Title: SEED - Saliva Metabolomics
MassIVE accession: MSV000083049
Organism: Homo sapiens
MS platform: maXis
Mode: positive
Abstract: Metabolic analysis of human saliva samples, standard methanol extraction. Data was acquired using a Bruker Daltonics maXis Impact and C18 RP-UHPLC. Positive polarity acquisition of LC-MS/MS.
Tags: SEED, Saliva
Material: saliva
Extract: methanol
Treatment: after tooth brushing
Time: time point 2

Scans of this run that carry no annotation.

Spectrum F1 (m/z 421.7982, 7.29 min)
71.084 = 282
85.102 = 1041
89.061 = 447
95.089 = 690
113.002 = 8833
121.104 = 308
133.089 = 429
135.119 = 286
155.014 = 356
169.027 = 9058
170.032 = 561
184.083 = 550
187.036 = 565
239.239 = 293
313.278 = 10000
314.278 = 1049
377.216 = 330
419.272 = 1232

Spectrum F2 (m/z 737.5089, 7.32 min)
89.061 = 72
133.090 = 68
177.114 = 54
184.076 = 199
283.264 = 87
546.358 = 57
737.510 = 10000

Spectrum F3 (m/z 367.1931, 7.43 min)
113.018 = 236
127.035 = 119
140.041 = 492
141.049 = 267
142.940 = 2419
144.937 = 107
153.050 = 196
158.052 = 117
310.314 = 250
323.257 = 269
324.276 = 222
324.328 = 139
325.272 = 1049
326.271 = 132
351.287 = 10000
352.290 = 1938
353.286 = 365
367.192 = 1200

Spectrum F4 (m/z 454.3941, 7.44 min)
85.030 = 9414
97.067 = 525
113.000 = 707
113.967 = 661
121.101 = 496
131.003 = 1157
135.118 = 376
139.115 = 353
144.105 = 2253
149.014 = 564
163.151 = 392
169.030 = 548
228.973 = 875
246.982 = 1167
256.018 = 298
275.272 = 551
293.280 = 295
311.226 = 522
315.201 = 292
339.288 = 331
395.319 = 655
454.394 = 10000

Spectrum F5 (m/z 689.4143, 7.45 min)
80.055 = 235
89.061 = 873
102.069 = 391
124.083 = 547
133.088 = 1755
142.941 = 1486
144.079 = 587
146.097 = 309
166.092 = 528
177.116 = 939
188.105 = 398
210.118 = 272
221.142 = 279
232.132 = 213
283.267 = 5830
284.270 = 1064
367.193 = 10000
368.196 = 2064
369.192 = 583
377.217 = 270
385.205 = 445
548.507 = 238

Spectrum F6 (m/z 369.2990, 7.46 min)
127.035 = 51
140.042 = 234
141.049 = 51
142.940 = 804
153.052 = 53
310.314 = 179
324.276 = 55
325.271 = 341
326.279 = 96
351.289 = 3667
352.291 = 910
353.288 = 225
367.195 = 423
369.299 = 10000

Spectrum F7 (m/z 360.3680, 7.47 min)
91.055 = 7266
92.059 = 605
119.085 = 523
136.924 = 5898
154.935 = 3503
156.933 = 414
172.944 = 1687
190.954 = 1537
268.304 = 5698
269.308 = 2122
340.367 = 605
358.377 = 404
360.369 = 10000

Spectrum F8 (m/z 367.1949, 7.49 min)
95.088 = 268
140.042 = 819
142.941 = 10000
144.938 = 322
153.051 = 289
167.063 = 301
171.064 = 229
237.146 = 262
310.318 = 1462
323.258 = 1934
324.268 = 277
324.331 = 533
325.280 = 608
334.344 = 355
349.269 = 271
351.289 = 8735
352.289 = 1141
353.292 = 360
367.193 = 4700

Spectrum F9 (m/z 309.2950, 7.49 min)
266.289 = 489
309.295 = 10000

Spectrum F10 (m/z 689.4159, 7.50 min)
89.061 = 130
133.088 = 361
142.941 = 1454
144.078 = 197
177.115 = 199
184.075 = 153
188.106 = 118
283.269 = 538
284.273 = 268
345.209 = 101
367.195 = 10000
368.199 = 1949
369.195 = 573
385.204 = 322
548.508 = 176

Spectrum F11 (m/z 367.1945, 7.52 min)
142.159 = 305
142.941 = 10000
144.935 = 454
160.951 = 372
323.257 = 584
324.328 = 301
349.274 = 506
351.289 = 2844
352.296 = 851
352.359 = 323
365.353 = 606
367.194 = 6611

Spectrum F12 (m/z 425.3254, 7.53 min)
98.988 = 489
142.941 = 1797
155.014 = 396
184.080 = 405
283.265 = 772
325.274 = 1307
326.254 = 1004
327.264 = 430
340.327 = 962
341.330 = 417
363.299 = 409
367.193 = 4377
368.198 = 1661
369.196 = 325
407.316 = 8799
408.313 = 2563
409.310 = 396
425.327 = 10000

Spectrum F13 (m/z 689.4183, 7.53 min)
73.032 = 109
89.061 = 307
133.087 = 267
142.942 = 1096
177.116 = 195
184.077 = 540
283.267 = 1004
284.268 = 245
367.194 = 10000
368.198 = 2471
369.193 = 669
385.206 = 406
519.347 = 105
547.484 = 171
548.510 = 300
549.514 = 189
552.545 = 276

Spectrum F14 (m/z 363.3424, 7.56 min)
110.097 = 62
111.055 = 85
135.095 = 177
136.101 = 1167
136.923 = 217
137.103 = 102
139.088 = 93
142.940 = 307
149.109 = 318
150.116 = 119
153.104 = 143
154.936 = 171
172.946 = 75
177.141 = 92
191.156 = 159
192.162 = 71
205.173 = 73
293.304 = 54
320.334 = 77
321.293 = 84
345.329 = 117
363.341 = 10000

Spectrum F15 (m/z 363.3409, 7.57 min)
111.057 = 139
135.093 = 334
136.101 = 1161
136.923 = 159
137.104 = 155
139.088 = 122
142.942 = 250
149.109 = 267
150.115 = 101
153.101 = 84
154.936 = 161
172.945 = 90
177.140 = 120
190.956 = 93
191.156 = 230
233.202 = 102
309.295 = 207
320.334 = 99
321.292 = 135
345.328 = 146
346.330 = 96
363.341 = 10000

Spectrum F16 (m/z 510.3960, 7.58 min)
86.098 = 1385
104.108 = 9746
125.002 = 3049
146.975 = 844
163.994 = 482
164.986 = 1488
166.074 = 506
184.076 = 10000
256.019 = 1934
258.019 = 1151
311.296 = 693
318.218 = 494
339.256 = 548
367.195 = 1542
454.218 = 741
490.255 = 1464
491.266 = 548
492.253 = 909
507.370 = 994
508.267 = 9414
508.378 = 837
510.399 = 7271

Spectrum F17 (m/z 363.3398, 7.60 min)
110.098 = 121
111.054 = 140
135.093 = 451
136.079 = 95
136.101 = 1343
136.923 = 165
137.103 = 139
139.088 = 237
142.941 = 445
149.111 = 316
150.121 = 128
151.123 = 94
153.105 = 217
177.139 = 137
191.158 = 200
219.188 = 112
264.268 = 118
309.291 = 114
320.334 = 132
345.337 = 201
361.361 = 127
363.340 = 10000

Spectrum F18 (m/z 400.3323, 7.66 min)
132.067 = 161
148.065 = 286
163.088 = 1418
164.089 = 319
175.078 = 165
188.084 = 334
190.097 = 417
202.094 = 296
280.184 = 177
301.196 = 171
311.300 = 181
400.333 = 10000

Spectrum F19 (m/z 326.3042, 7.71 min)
62.064 = 2643
81.071 = 8309
83.087 = 5935
95.084 = 8756
107.085 = 5255
109.102 = 7566
121.102 = 4184
127.033 = 7863
135.117 = 2997
149.131 = 3562
184.072 = 5667
236.235 = 2433
282.280 = 2433
303.179 = 3413
306.279 = 3741
308.297 = 7923
309.281 = 10000
310.278 = 2938

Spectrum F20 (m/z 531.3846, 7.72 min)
184.073 = 76
361.235 = 61
528.350 = 67
529.345 = 59
531.383 = 10000

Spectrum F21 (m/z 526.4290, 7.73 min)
89.060 = 5610
133.086 = 10000
142.938 = 2401
155.007 = 1074
177.111 = 2627
178.111 = 1180
183.209 = 1220
184.072 = 8726
256.016 = 1088
258.010 = 2241
328.206 = 1114
339.294 = 1114
361.231 = 1631
431.233 = 1167
524.272 = 1990
524.323 = 1379
524.368 = 2917

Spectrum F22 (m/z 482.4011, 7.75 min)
85.030 = 717
85.100 = 590
89.060 = 1039
124.938 = 1434
133.084 = 978
142.947 = 1260
184.070 = 1321
198.972 = 905
223.061 = 3049
224.063 = 1254
225.039 = 2139
226.036 = 764
227.035 = 597
281.048 = 2164
282.051 = 1052
299.059 = 2360
300.065 = 1106
375.171 = 1240
383.322 = 764
465.234 = 10000
466.238 = 2520
480.404 = 637

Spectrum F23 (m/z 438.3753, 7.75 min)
81.072 = 613
83.086 = 608
85.100 = 926
89.060 = 1691
95.087 = 398
97.102 = 371
98.984 = 4827
109.100 = 747
112.997 = 528
123.114 = 447
133.084 = 917
149.108 = 863
151.145 = 497
155.010 = 8003
173.019 = 630
177.112 = 528
239.146 = 487
268.273 = 617
285.274 = 890
339.282 = 828
341.303 = 10000
342.306 = 2272

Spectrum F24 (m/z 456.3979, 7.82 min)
83.086 = 149
85.028 = 8403
85.101 = 193
86.032 = 175
95.084 = 300
98.984 = 145
109.102 = 168
144.099 = 1252
151.148 = 134
155.008 = 703
173.018 = 154
226.973 = 154
295.293 = 504
313.199 = 151
313.310 = 268
339.321 = 141
340.322 = 204
341.300 = 1307
342.305 = 132
397.326 = 1621
398.328 = 744
456.396 = 10000

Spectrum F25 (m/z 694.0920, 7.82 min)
89.060 = 815
95.085 = 245
133.085 = 1517
144.075 = 830
166.088 = 282
177.110 = 864
184.070 = 312
188.101 = 434
210.112 = 354
221.135 = 363
283.259 = 10000
284.262 = 1909
285.264 = 251
333.183 = 234
377.209 = 591
421.229 = 315
514.455 = 439
515.453 = 231
638.444 = 324
657.357 = 230
691.445 = 496
692.451 = 277

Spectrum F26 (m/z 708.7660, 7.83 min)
89.059 = 1356
117.089 = 292
131.071 = 273
133.083 = 1127
144.074 = 534
166.087 = 560
177.110 = 1005
184.071 = 3376
185.073 = 257
188.101 = 840
221.139 = 306
265.160 = 327
283.260 = 10000
284.262 = 1641
311.290 = 1438
312.295 = 520
333.188 = 240
377.207 = 370
421.227 = 292
565.528 = 273
701.367 = 259
707.154 = 273

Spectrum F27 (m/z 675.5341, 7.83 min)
86.095 = 115
89.059 = 420
124.079 = 111
124.998 = 202
133.084 = 792
144.075 = 336
146.092 = 131
166.088 = 330
177.110 = 584
184.071 = 10000
185.075 = 678
186.077 = 134
188.103 = 211
221.134 = 146
283.260 = 5571
284.262 = 1024
311.290 = 222
327.281 = 120
377.209 = 312
421.230 = 177
651.720 = 143
675.530 = 131

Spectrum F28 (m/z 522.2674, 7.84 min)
85.101 = 124
89.059 = 122
104.105 = 202
133.084 = 140
168.056 = 166
184.070 = 759
198.969 = 113
256.012 = 1698
257.015 = 224
258.009 = 939
260.005 = 179
284.020 = 118
478.241 = 191
480.241 = 132
504.263 = 1057
505.258 = 267
506.254 = 751
507.261 = 216
519.258 = 110
520.442 = 128
522.268 = 10000

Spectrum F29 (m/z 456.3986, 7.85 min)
85.028 = 8008
86.032 = 248
98.984 = 401
111.114 = 283
123.040 = 255
144.100 = 1116
155.012 = 512
172.951 = 264
295.295 = 748
313.197 = 270
341.298 = 445
365.294 = 283
397.327 = 1864
398.331 = 557
456.398 = 10000

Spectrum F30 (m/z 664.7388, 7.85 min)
89.059 = 1016
109.100 = 271
131.068 = 262
133.084 = 1925
144.075 = 646
166.088 = 787
177.110 = 800
184.069 = 262
188.099 = 369
283.259 = 10000
284.263 = 2654
285.265 = 262
311.290 = 406
333.184 = 491
377.207 = 403
421.218 = 331
485.299 = 288
502.492 = 243
520.505 = 214
521.507 = 271
657.353 = 261

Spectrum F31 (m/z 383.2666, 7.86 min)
121.098 = 235
184.070 = 907
311.183 = 834
329.196 = 211
337.263 = 10000
338.265 = 1215
338.376 = 543
339.259 = 826
340.263 = 321
350.366 = 413
368.385 = 1050
383.265 = 3447

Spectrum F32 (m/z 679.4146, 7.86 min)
80.054 = 288
89.057 = 468
124.079 = 216
124.997 = 212
133.084 = 1194
144.076 = 355
166.087 = 263
177.111 = 522
184.070 = 10000
185.074 = 1276
186.074 = 374
188.100 = 230
283.260 = 1322
284.263 = 222
311.291 = 1632
312.293 = 354
535.461 = 312
636.713 = 370
637.041 = 467
651.370 = 207
677.470 = 748
679.421 = 203

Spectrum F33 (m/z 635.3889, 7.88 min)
73.065 = 431
87.042 = 325
89.058 = 1094
102.064 = 427
133.084 = 1339
144.076 = 603
166.087 = 899
177.112 = 1486
184.071 = 427
188.101 = 402
210.114 = 405
283.259 = 10000
284.263 = 3198
311.289 = 396
333.177 = 456
373.205 = 383
377.209 = 734
421.233 = 322
425.290 = 322
507.279 = 379
519.250 = 816
633.443 = 2245

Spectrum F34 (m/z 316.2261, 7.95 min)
67.054 = 1305
69.069 = 1282
71.086 = 574
79.053 = 458
81.069 = 5493
82.075 = 911
83.086 = 1775
87.024 = 2812
93.069 = 765
95.084 = 10000
96.089 = 644
97.099 = 1421
101.040 = 3677
102.045 = 777
107.083 = 499
109.099 = 4019
110.104 = 487
115.056 = 522
123.117 = 1479
255.210 = 2830
256.213 = 476
316.225 = 5146

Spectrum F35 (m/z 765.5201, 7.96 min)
89.059 = 74
133.085 = 144
134.090 = 57
144.074 = 86
146.980 = 57
177.112 = 70
184.071 = 1093
185.073 = 108
283.259 = 356
284.261 = 94
311.292 = 141
312.292 = 72
707.484 = 89
749.233 = 51
765.521 = 10000

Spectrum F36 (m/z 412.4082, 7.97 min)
83.085 = 407
95.084 = 461
109.100 = 573
121.098 = 324
123.115 = 299
184.070 = 393
350.374 = 1186
364.387 = 948
365.391 = 357
376.388 = 1809
377.396 = 901
394.399 = 10000
395.402 = 3486
410.361 = 371
412.412 = 652

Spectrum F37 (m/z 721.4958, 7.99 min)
89.059 = 117
124.080 = 73
133.085 = 226
144.075 = 184
166.088 = 199
177.111 = 245
184.071 = 1998
185.074 = 160
188.102 = 118
199.094 = 114
210.115 = 69
282.272 = 217
283.259 = 550
284.262 = 131
311.290 = 940
312.294 = 197
339.285 = 62
349.209 = 124
377.212 = 86
704.997 = 63
705.405 = 100
721.496 = 10000

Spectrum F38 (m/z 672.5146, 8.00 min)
71.086 = 569
85.101 = 944
87.044 = 623
89.059 = 6934
113.132 = 482
117.090 = 642
127.146 = 603
133.085 = 10000
134.087 = 734
175.095 = 446
177.110 = 5547
184.071 = 5161
197.225 = 1393
221.136 = 1165
241.249 = 640
285.275 = 1267
329.302 = 918
349.206 = 916
459.275 = 688
655.488 = 2408
656.491 = 1237
672.513 = 2249

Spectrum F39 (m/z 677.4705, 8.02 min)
89.059 = 334
125.000 = 94
133.085 = 401
144.074 = 261
166.088 = 281
177.111 = 315
178.112 = 117
184.071 = 5020
185.074 = 195
188.099 = 234
221.136 = 186
243.118 = 90
283.260 = 704
284.266 = 190
297.276 = 83
311.289 = 1636
312.294 = 468
377.208 = 157
394.320 = 100
535.469 = 166
675.536 = 187
677.471 = 10000

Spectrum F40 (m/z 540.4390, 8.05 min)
71.086 = 377
85.100 = 1223
89.059 = 7007
90.063 = 390
99.115 = 529
113.131 = 475
117.090 = 479
127.147 = 504
133.084 = 10000
134.088 = 702
177.110 = 5054
178.113 = 413
197.224 = 1095
221.136 = 957
239.145 = 452
241.249 = 365
283.170 = 646
285.274 = 1095
327.197 = 1930
329.300 = 620
523.412 = 1871
524.416 = 663

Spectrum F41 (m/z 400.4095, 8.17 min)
81.069 = 246
82.073 = 229
85.100 = 275
95.085 = 1125
97.100 = 308
109.099 = 606
123.115 = 399
184.072 = 539
264.268 = 316
311.296 = 287
325.202 = 334
338.374 = 1031
339.373 = 343
352.390 = 5063
353.393 = 1160
354.393 = 255
364.387 = 1571
365.391 = 776
382.399 = 10000
383.402 = 2900
398.317 = 390
400.407 = 308

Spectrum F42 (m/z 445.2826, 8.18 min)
184.072 = 128
297.237 = 135
370.254 = 324
382.256 = 154
399.278 = 10000
400.280 = 3506
401.278 = 619
445.283 = 3330

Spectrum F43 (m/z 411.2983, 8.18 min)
112.998 = 210
184.071 = 551
297.232 = 321
309.230 = 1619
310.234 = 561
323.247 = 2253
324.248 = 536
337.271 = 198
348.360 = 205
365.294 = 10000
366.298 = 2556
367.295 = 455
395.401 = 210
409.394 = 205
411.297 = 2957

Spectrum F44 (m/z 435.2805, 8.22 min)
112.999 = 6992
169.024 = 10000
170.028 = 745
171.029 = 376
184.072 = 614
323.249 = 503
389.340 = 357
391.309 = 3547
392.308 = 695

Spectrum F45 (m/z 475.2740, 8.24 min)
95.084 = 216
109.101 = 157
134.980 = 2129
152.992 = 357
176.994 = 351
209.016 = 956
341.300 = 3105
342.303 = 657
345.203 = 179
381.290 = 1079
443.238 = 200
444.247 = 177
457.259 = 355
472.294 = 198
472.362 = 530
473.336 = 274
475.273 = 10000

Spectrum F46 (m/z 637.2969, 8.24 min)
83.048 = 127
147.116 = 623
189.162 = 123
239.044 = 402
295.106 = 223
337.020 = 2820
338.022 = 378
393.081 = 3440
394.084 = 685
469.113 = 689
470.118 = 180
525.173 = 3896
526.176 = 1111
527.177 = 183
581.234 = 10000
582.238 = 3433
583.241 = 574
637.295 = 2959

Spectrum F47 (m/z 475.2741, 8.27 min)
123.114 = 230
134.981 = 2123
164.114 = 182
176.991 = 379
209.015 = 1014
210.018 = 253
341.301 = 3728
342.304 = 919
381.291 = 1033
397.318 = 273
426.294 = 1355
427.297 = 578
428.288 = 185
443.245 = 502
457.264 = 545
472.299 = 595
472.360 = 460
473.298 = 479
473.353 = 182
475.273 = 10000

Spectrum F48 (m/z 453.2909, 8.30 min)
80.947 = 463
95.084 = 503
97.101 = 411
109.098 = 380
112.999 = 9429
114.002 = 406
140.067 = 940
169.024 = 10000
170.029 = 651
187.035 = 345
339.285 = 581
341.300 = 9683
342.303 = 3584
343.306 = 559
395.269 = 415
450.349 = 363

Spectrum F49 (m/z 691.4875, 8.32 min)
89.059 = 57
133.086 = 53
177.109 = 77
184.071 = 1236
185.074 = 78
186.075 = 55
311.289 = 197
312.290 = 54
376.313 = 93
395.217 = 74
691.487 = 10000

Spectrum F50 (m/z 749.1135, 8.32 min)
89.060 = 123
124.997 = 287
133.086 = 163
144.076 = 139
177.112 = 169
184.071 = 10000
185.074 = 604
186.073 = 208
310.308 = 743
311.290 = 1443
312.295 = 260
339.282 = 195
395.215 = 1019
396.218 = 374
704.755 = 137
705.096 = 193
705.421 = 120
734.102 = 170
745.575 = 155
746.591 = 528
747.600 = 244
749.112 = 1382

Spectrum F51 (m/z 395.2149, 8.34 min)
142.937 = 10000
174.985 = 244
177.002 = 306
184.074 = 369
199.022 = 270
395.214 = 5684

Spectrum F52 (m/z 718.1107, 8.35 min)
89.059 = 892
109.100 = 749
133.085 = 1051
144.075 = 680
166.090 = 1022
177.111 = 908
184.071 = 10000
282.277 = 2979
283.284 = 495
311.255 = 453
311.291 = 6655
312.295 = 1626
313.271 = 429
339.282 = 1163
340.287 = 644
395.212 = 443
421.235 = 501
540.464 = 1000
573.479 = 5464
574.484 = 5464
575.486 = 1371
716.356 = 521

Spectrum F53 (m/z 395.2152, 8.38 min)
95.085 = 370
116.979 = 583
118.964 = 602
130.999 = 739
140.981 = 379
142.937 = 10000
158.994 = 905
170.992 = 839
173.007 = 729
174.989 = 1279
177.010 = 535
181.053 = 450
185.007 = 545
189.004 = 886
195.070 = 360
201.015 = 374
380.305 = 663
380.376 = 370
395.216 = 6758

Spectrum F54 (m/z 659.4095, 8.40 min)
89.059 = 592
133.085 = 1421
144.075 = 991
166.089 = 490
177.110 = 639
184.071 = 493
221.135 = 279
243.116 = 326
282.279 = 355
311.291 = 10000
312.294 = 2307
313.298 = 550
333.187 = 529
377.208 = 402
378.215 = 302
385.242 = 352
465.234 = 318
465.261 = 357
523.468 = 1917
595.318 = 352
631.375 = 289
657.458 = 681

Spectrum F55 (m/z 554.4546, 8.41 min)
73.047 = 2416
89.059 = 1711
133.086 = 1257
207.030 = 1896
223.061 = 9028
224.063 = 1201
225.041 = 5376
266.994 = 2037
267.997 = 1149
281.048 = 2279
282.048 = 2090
285.005 = 5698
286.007 = 1853
299.056 = 5391
300.056 = 1777
301.056 = 1333
355.065 = 10000
356.065 = 4548
357.063 = 1399
551.303 = 1362
551.625 = 2024
552.301 = 3428

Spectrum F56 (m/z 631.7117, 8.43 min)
89.057 = 370
133.084 = 693
144.075 = 669
177.108 = 623
184.070 = 326
188.102 = 388
311.291 = 8271
312.296 = 1460
313.300 = 334
356.296 = 259
377.210 = 407
421.230 = 392
616.697 = 288
631.710 = 10000

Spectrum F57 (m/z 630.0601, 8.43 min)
97.101 = 437
129.104 = 324
133.084 = 1260
144.075 = 718
177.112 = 401
184.070 = 343
188.104 = 317
309.271 = 308
311.291 = 10000
312.293 = 2593
333.183 = 424
355.285 = 334
365.295 = 505
377.212 = 994
419.221 = 350
421.237 = 660
571.367 = 457
627.520 = 631
628.559 = 427

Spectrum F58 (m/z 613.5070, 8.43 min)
70.066 = 478
89.060 = 1033
115.086 = 6938
116.070 = 1282
124.078 = 412
133.084 = 1202
144.076 = 751
166.089 = 662
177.110 = 959
209.188 = 728
305.256 = 922
311.291 = 10000
312.294 = 2465
323.264 = 3984
324.252 = 1989
325.249 = 489
341.275 = 2123
342.276 = 688
359.284 = 408
377.205 = 641
421.233 = 551
613.504 = 3928

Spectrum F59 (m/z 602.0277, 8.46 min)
89.059 = 846
95.085 = 1021
133.085 = 750
138.058 = 681
140.070 = 452
166.087 = 649
177.111 = 638
184.073 = 591
221.138 = 692
237.244 = 527
311.291 = 10000
312.293 = 1638
321.206 = 867
333.192 = 1048
339.216 = 1250
340.219 = 457
357.225 = 1234
421.234 = 702
499.315 = 447
587.350 = 505
599.408 = 505
602.026 = 7642

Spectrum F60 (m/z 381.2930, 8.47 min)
140.985 = 1549
142.998 = 1931
153.018 = 1541
156.978 = 1483
167.008 = 1337
169.031 = 1296
170.992 = 3953
172.989 = 1174
174.986 = 1826
181.050 = 1598
184.070 = 1353
184.982 = 1076
185.010 = 2494
187.003 = 1671
189.005 = 2690
190.997 = 1165
195.065 = 1076
198.996 = 1727
199.027 = 1956
203.018 = 1907
209.081 = 978
381.294 = 10000
